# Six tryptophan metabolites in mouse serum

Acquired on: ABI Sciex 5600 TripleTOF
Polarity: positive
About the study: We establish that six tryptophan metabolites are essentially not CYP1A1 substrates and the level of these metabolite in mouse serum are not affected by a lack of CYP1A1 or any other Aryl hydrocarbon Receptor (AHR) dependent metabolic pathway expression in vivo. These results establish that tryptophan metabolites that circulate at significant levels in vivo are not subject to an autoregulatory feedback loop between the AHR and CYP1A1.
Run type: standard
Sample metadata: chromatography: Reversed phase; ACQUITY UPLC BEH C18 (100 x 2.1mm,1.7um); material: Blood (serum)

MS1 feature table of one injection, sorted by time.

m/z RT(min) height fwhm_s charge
125.9860 5.87 9.8e1 13 -
161.0110 5.87 7.9e1 23 -
181.9263 5.87 7.5e1 36 -
291.8596 5.87 7.4e1 28 -
185.9261 5.87 6.8e1 21 -
167.0706 5.87 3.4e1 21 -
125.0944 5.87 3.1e1 26 -
275.8884 5.92 1.8e2 49 -
371.3142 5.92 1.5e2 18 -
169.0856 5.92 1.3e2 21 -
261.1313 5.92 1.1e2 44 -
359.2065 5.92 1.1e2 13 -
123.0547 5.92 1.1e2 23 -
245.0799 5.92 1.0e2 28 -
182.9856 5.92 9.5e1 26 -
284.2074 5.92 9.2e1 23 -
235.1686 5.92 7.8e1 80 -
195.1199 5.92 5.8e1 34 -
56.9654 5.92 3.8e1 26 -
228.0846 5.96 4.8e1 41 -
292.1051 5.96 4.3e1 16 -
253.9091 5.96 4.1e1 31 -
178.1239 5.96 4.0e1 18 -
191.0673 6.00 9.2e1 16 -
197.0789 6.00 7.9e1 8 -
234.0972 6.00 7.3e1 60 -
218.9235 6.00 3.9e1 21 -
56.9413 6.00 2.7e1 13 -
275.1594 6.04 4.0e2 13 -
288.9213 6.04 7.1e1 26 -
187.9225 6.04 5.7e1 21 -
274.0938 6.04 3.7e1 16 -
70.0646 6.04 2.1e1 23 -
481.2607 6.09 9.8e2 8 -
193.0828 6.09 1.3e2 26 -
241.8819 6.09 6.9e1 36 -
276.1209 6.13 1.0e2 21 -
199.1298 6.13 8.8e1 23 -
146.9344 6.13 6.7e1 21 -
140.9619 6.13 6.3e1 31 -
111.0428 6.13 6.2e1 44 -
319.1393 6.13 5.2e1 21 -
393.2102 6.13 5.1e1 26 -
193.1220 6.13 4.3e1 18 -
174.9533 6.13 3.9e1 28 -
190.9328 6.17 4.1e2 287 -
279.0928 6.17 2.5e2 31 -
301.1380 6.17 1.6e2 16 -
125.9646 6.17 1.1e2 34 -
67.9994 6.17 1.0e2 23 -
219.1744 6.17 7.3e1 39 -
155.1051 6.17 6.1e1 18 -
332.2789 6.17 6.0e1 21 -
307.8623 6.17 5.1e1 34 -
265.8613 6.17 4.0e1 16 -
185.0805 6.17 3.3e1 26 -
89.5063 6.17 3.1e1 18 -
101.9630 6.17 2.5e1 13 -
241.1047 6.22 7.1e1 18 -
251.1231 6.22 5.2e1 31 -
241.2533 6.22 3.7e1 23 -
279.1593 6.22 3.6e1 18 -
153.0911 6.22 3.6e1 21 -
165.0900 6.22 3.5e1 18 -
353.8378 6.22 3.4e1 21 -
138.9737 6.26 7.1e1 34 -
286.9200 6.26 6.5e1 23 -
216.9216 6.26 5.4e1 16 -
263.9003 6.26 5.3e1 47 -
177.0546 6.26 4.6e1 57 -
355.0716 6.26 3.5e1 21 -
55.0083 6.30 2.3e2 140 -
253.1796 6.30 4.9e1 26 -
269.1360 6.30 4.4e1 23 -
109.1004 6.30 3.5e1 31 -
116.1064 6.30 3.2e1 28 -
144.0647 6.30 3.2e1 13 -
209.0786 6.35 5.1e1 28 -
221.1527 6.35 3.5e1 39 -
416.3733 6.39 6.6e1 26 -
191.9359 6.39 6.2e1 44 -
309.2034 6.43 1.7e2 70 -
213.1090 6.43 7.8e1 23 -
223.0941 6.43 7.6e1 70 -
385.3149 6.43 6.8e1 70 -
241.8862 6.43 6.6e1 26 -
70.9906 6.43 2.6e1 16 -
185.1154 6.48 2.8e2 13 -
313.1419 6.48 2.2e2 41 -
128.9695 6.48 2.0e2 13 -
55.0053 6.48 1.8e2 23 -
414.2707 6.48 1.5e2 16 -
332.0955 6.48 1.4e2 54 -
536.1628 6.48 1.0e2 26 -
179.1075 6.48 9.5e1 31 -
139.0753 6.48 8.4e1 10 -
101.9635 6.48 8.1e1 16 -
223.0671 6.48 8.0e1 28 -
457.2641 6.48 7.6e1 57 -
56.1553 6.48 7.3e1 44 -
141.0728 6.48 6.3e1 21 -
167.0700 6.48 5.2e1 21 -
62.8667 6.52 1.2e2 8 -
136.0603 6.52 1.1e2 18 -
181.0871 6.52 1.0e2 44 -
225.1118 6.52 8.1e1 34 -
120.9673 6.52 7.4e1 23 -
117.9585 6.52 7.3e1 57 -
54.4966 6.52 4.3e1 23 -
387.8450 6.52 4.0e1 16 -
239.0888 6.56 4.1e2 16 1
285.1311 6.56 1.7e2 13 -
116.0709 6.56 1.3e2 16 -
301.0769 6.56 1.1e2 26 -
77.3430 6.56 9.6e1 18 -
369.1851 6.56 9.3e1 21 -
283.1187 6.56 9.2e1 26 -
223.1332 6.56 6.3e1 36 -
56.0492 6.56 5.9e1 41 -
182.1898 6.61 2.5e2 10 -
305.1581 6.61 8.1e1 10 -
377.0900 6.61 4.8e1 73 -
262.8576 6.61 4.2e1 18 -
215.0896 6.65 6.6e1 101 -
127.0372 6.65 3.2e1 18 -
261.1361 6.69 1.0e2 16 -
296.1528 6.69 1.0e2 18 -
253.1106 6.69 7.0e1 28 -
201.0757 6.69 6.5e1 36 -
138.9714 6.69 5.5e1 26 -
225.9125 6.69 4.7e1 28 -
88.0752 6.69 4.0e1 39 -
56.9632 6.69 3.1e1 18 -
234.9444 6.69 2.7e1 36 -
445.1201 6.74 7.0e1 34 -
253.1786 6.74 5.7e1 16 -
123.0983 6.74 5.1e1 34 -
295.8505 6.74 4.9e1 26 -
247.8923 6.74 4.1e1 21 -
76.4860 6.74 2.1e1 18 -
146.0593 6.78 3.0e2 13 -
191.9333 6.78 6.6e1 41 -
188.9363 6.78 4.0e1 26 -
179.0670 6.78 3.9e1 18 -
293.8552 6.82 1.2e2 41 -
285.1292 6.82 9.6e1 18 -
310.2073 6.82 7.8e1 21 -
223.1299 6.82 7.4e1 39 -
298.2380 6.82 6.3e1 21 -
249.1109 6.82 5.2e1 23 -
139.9881 6.82 4.1e1 31 -
73.9442 6.82 3.9e1 36 -
519.1425 6.82 3.3e1 23 -
281.0479 6.82 2.5e1 21 -
329.1549 6.87 5.5e1 13 -
206.9478 6.87 4.5e1 18 -
135.9251 6.87 4.0e1 18 -
241.1044 6.91 2.1e2 16 -
437.2378 6.91 5.4e1 36 -
233.0982 6.91 3.7e1 28 -
167.1038 6.95 1.1e3 8 -
271.1517 6.95 2.6e2 10 -
127.1109 6.95 1.0e2 16 -
213.1454 6.95 8.5e1 13 -
353.1158 6.95 7.4e1 13 -
181.1218 6.95 7.3e1 34 -
209.9437 6.95 6.4e1 52 -
255.1204 6.95 5.4e1 13 -
332.2795 6.95 4.9e1 31 -
115.9383 6.95 4.3e1 65 -
158.0953 6.95 4.2e1 52 -
178.1577 6.95 3.2e1 28 -
309.1283 6.99 1.0e2 36 -
181.0829 6.99 7.9e1 34 -
267.1191 6.99 5.6e1 21 -
243.1208 6.99 5.4e1 62 -
286.9205 6.99 5.1e1 34 -
163.0753 7.04 1.5e2 41 -
256.0795 7.04 1.1e2 10 -
223.0938 7.04 1.1e2 23 -
313.9044 7.04 9.8e1 16 -
245.8913 7.04 9.2e1 21 -
400.1660 7.04 7.7e1 26 -
301.0731 7.04 6.0e1 23 -
72.0804 7.04 5.6e1 218 -
185.9240 7.04 5.5e1 41 -
181.9251 7.04 5.4e1 18 -
197.4985 7.04 5.2e1 28 -
197.1148 7.04 4.9e1 13 -
69.0444 7.04 3.6e1 36 -
199.1297 7.08 2.1e2 18 -
261.1285 7.08 8.2e1 34 -
273.1677 7.12 7.3e2 13 1
394.3027 7.12 9.5e1 18 -
348.8888 7.12 8.2e1 54 -
310.1169 7.12 7.8e1 16 -
292.1030 7.12 7.5e1 34 -
183.0742 7.12 7.0e1 26 -
160.9635 7.12 6.5e1 57 -
265.1838 7.12 4.4e1 26 -
